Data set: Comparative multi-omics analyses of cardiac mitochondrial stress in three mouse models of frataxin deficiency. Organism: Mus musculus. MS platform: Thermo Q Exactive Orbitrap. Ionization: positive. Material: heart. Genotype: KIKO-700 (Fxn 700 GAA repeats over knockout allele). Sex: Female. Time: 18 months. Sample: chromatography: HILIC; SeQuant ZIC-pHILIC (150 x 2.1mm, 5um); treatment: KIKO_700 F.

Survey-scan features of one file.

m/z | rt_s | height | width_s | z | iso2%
285.128 | 587 | 1.4e6 | 28 | 1 | -
416.198 | 589 | 7.3e5 | 27 | - | -
520.250 | 590 | 4.2e5 | 13 | 1 | -
258.110 | 591 | 3.2e7 | 15 | 1 | 1
83.060 | 591 | 4.7e6 | 43 | - | -
389.180 | 592 | 3.5e6 | 13 | 1 | -
651.319 | 592 | 4.9e5 | 12 | - | -
132.067 | 593 | 1.5e6 | 21 | - | -
136.048 | 593 | 1.0e6 | 28 | - | -
154.059 | 595 | 3.7e6 | 29 | 1 | -
918.495 | 595 | 5.2e5 | 16 | 1 | -
253.061 | 596 | 4.2e5 | 22 | - | -
132.077 | 597 | 8.3e8 | 21 | 1 | -
263.146 | 597 | 1.1e8 | 18 | 1 | 1
525.286 | 597 | 1.1e7 | 17 | 1 | 3
133.074 | 597 | 8.9e6 | 21 | 1 | -
656.355 | 597 | 1.6e6 | 17 | - | -
115.050 | 597 | 4.6e5 | 19 | - | -
133.080 | 598 | 3.5e7 | 21 | 1 | 1
90.055 | 598 | 9.5e6 | 10 | - | -
132.085 | 599 | 1.2e6 | 16 | - | -
394.216 | 599 | 1.1e6 | 17 | 1 | -
134.081 | 601 | 3.2e6 | 19 | 1 | -
123.055 | 601 | 2.4e6 | 18 | - | -
264.143 | 601 | 2.1e6 | 17 | - | -
787.425 | 601 | 1.3e6 | 17 | 1 | -
657.358 | 601 | 4.5e5 | 16 | - | -
132.072 | 602 | 5.0e6 | 8 | - | -
83.060 | 602 | 4.6e6 | 18 | - | -
132.062 | 602 | 8.0e5 | 11 | - | -
132.089 | 602 | 7.0e5 | 14 | - | -
132.086 | 604 | 1.0e6 | 7 | - | -
102.055 | 604 | 5.0e5 | 18 | - | -
114.066 | 605 | 6.2e7 | 38 | 1 | -
122.081 | 605 | 6.4e6 | 22 | - | -
136.062 | 605 | 2.1e6 | 66 | 1 | -
81.045 | 605 | 1.4e6 | 19 | - | -
115.063 | 605 | 6.8e5 | 31 | - | -
132.101 | 605 | 5.5e5 | 18 | - | -
245.107 | 607 | 6.9e5 | 18 | 1 | -
90.055 | 608 | 2.5e7 | 10 | 1 | -
120.066 | 608 | 6.2e6 | 10 | 1 | -
230.096 | 608 | 5.7e6 | 18 | 1 | 4
361.165 | 608 | 1.8e6 | 17 | 1 | 4
186.106 | 609 | 1.5e6 | 19 | 1 | -
343.165 | 609 | 5.2e5 | 33 | 1 | -
132.101 | 610 | 5.0e5 | 5 | - | -
262.129 | 612 | 4.4e7 | 11 | 1 | 1
90.055 | 612 | 2.3e7 | 9 | 1 | 1
115.070 | 612 | 2.0e6 | 9 | - | -
132.073 | 612 | 1.9e6 | 7 | - | -
252.078 | 613 | 4.9e5 | 9 | - | -
131.082 | 614 | 7.8e5 | 17 | - | -
178.059 | 614 | 6.2e5 | 9 | - | -
156.077 | 615 | 1.9e7 | 15 | 1 | -
83.060 | 615 | 4.1e6 | 12 | - | -
247.058 | 615 | 4.0e6 | 10 | 1 | 2
269.040 | 615 | 1.3e6 | 6 | 1 | -
146.092 | 615 | 1.3e6 | 11 | 1 | -
118.086 | 616 | 1.9e6 | 10 | 1 | -
167.049 | 619 | 5.8e6 | 4 | - | -
128.018 | 619 | 3.1e6 | 4 | - | -
215.070 | 619 | 4.8e5 | 8 | - | -
773.078 | 619 | 4.2e5 | 7 | 1 | 26
398.033 | 619 | 4.2e5 | 29 | - | -
248.113 | 620 | 2.6e7 | 11 | 1 | 1
110.027 | 620 | 2.7e6 | 10 | 1 | 8
148.080 | 620 | 5.3e5 | 4 | - | -
84.044 | 623 | 4.7e5 | 6 | - | -
167.049 | 624 | 4.1e7 | 6 | 1 | 1
122.081 | 625 | 5.6e6 | 26 | - | -
126.017 | 625 | 3.4e6 | 7 | - | -
148.004 | 625 | 1.1e6 | 25 | - | -
246.022 | 625 | 4.2e5 | 25 | - | -
126.026 | 626 | 4.3e6 | 15 | - | -
90.055 | 626 | 3.1e6 | 13 | - | -
129.021 | 626 | 6.7e5 | 16 | - | -
768.123 | 626 | 4.6e5 | 13 | 1 | 17
126.027 | 627 | 4.6e6 | 18 | 1 | 78
393.078 | 627 | 1.6e6 | 14 | 1 | -
114.091 | 627 | 8.9e5 | 267 | - | -
251.032 | 627 | 8.8e5 | 18 | - | -
167.049 | 628 | 4.8e7 | 12 | 1 | 5
501.066 | 628 | 1.7e7 | 14 | 1 | 17
127.025 | 628 | 1.3e7 | 18 | - | -
108.011 | 628 | 2.6e6 | 9 | - | -
876.111 | 628 | 1.6e6 | 13 | 1 | 33
147.084 | 628 | 1.4e6 | 19 | - | -
130.044 | 628 | 7.2e5 | 8 | - | -
252.035 | 628 | 5.5e5 | 14 | - | -
893.137 | 628 | 5.4e5 | 14 | 1 | -
126.022 | 630 | 5.8e8 | 18 | 1 | 5
251.037 | 630 | 6.2e7 | 14 | 1 | 9
143.049 | 630 | 2.2e7 | 18 | 1 | 4
376.051 | 630 | 1.4e7 | 14 | 1 | 12
626.081 | 630 | 1.0e7 | 13 | 1 | 23
127.021 | 630 | 4.7e6 | 18 | - | -
83.060 | 630 | 4.4e6 | 31 | - | -
518.093 | 630 | 4.3e6 | 14 | 1 | 17
147.070 | 630 | 3.3e6 | 9 | - | -
